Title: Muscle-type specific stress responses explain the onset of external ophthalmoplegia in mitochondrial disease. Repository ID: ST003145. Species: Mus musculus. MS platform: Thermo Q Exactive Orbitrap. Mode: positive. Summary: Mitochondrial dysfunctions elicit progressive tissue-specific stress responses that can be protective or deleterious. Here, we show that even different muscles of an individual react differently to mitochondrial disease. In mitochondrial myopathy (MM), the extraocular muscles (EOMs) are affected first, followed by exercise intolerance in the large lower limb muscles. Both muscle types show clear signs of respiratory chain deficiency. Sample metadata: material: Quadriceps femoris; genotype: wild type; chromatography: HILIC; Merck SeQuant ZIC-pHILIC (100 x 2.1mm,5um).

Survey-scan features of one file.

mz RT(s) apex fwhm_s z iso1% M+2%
328.125 644 3.5e5 7 - - -
278.064 644 3.1e5 8 - - -
117.066 644 2.7e5 12 - - -
316.060 644 2.3e5 9 - - -
168.069 644 2.0e5 20 - - -
157.061 644 1.5e5 8 - - -
203.114 644 1.3e5 9 - - -
333.177 644 1.3e5 6 - - -
386.899 644 1.3e5 7 - - -
245.061 645 1.2e6 10 2 20 -
70.065 645 1.1e6 5 - - -
378.071 645 8.6e5 9 1 13 -
418.155 645 7.8e5 9 1 17 16
476.161 645 6.7e5 8 - - -
164.092 645 4.9e5 10 - - -
264.039 645 4.3e5 10 - - -
112.051 645 4.0e5 8 - - -
360.061 645 3.8e5 8 - - -
560.078 645 2.9e5 9 - - -
239.081 645 2.2e5 13 - - -
198.185 645 1.9e5 35 - - -
228.232 645 1.5e5 19 - - -
335.064 645 1.5e5 13 - - -
306.059 646 1.6e6 7 - - -
74.024 646 4.8e5 10 - - -
387.191 646 3.5e5 13 - - -
248.933 646 1.7e5 8 - - -
201.087 646 1.5e5 8 - - -
128.071 646 1.4e5 15 - - -
248.053 648 1.6e6 13 - - -
249.063 648 8.8e5 18 - - -
351.199 648 7.8e5 8 - - -
380.123 648 3.0e5 9 - - -
160.074 648 2.9e5 12 - - -
152.049 648 2.4e5 9 - - -
232.093 648 1.7e5 14 - - -
111.055 648 1.3e5 13 - - -
177.101 649 1.7e6 11 1 6 -
190.047 649 1.5e6 11 - - -
453.138 649 1.3e6 11 1 20 -
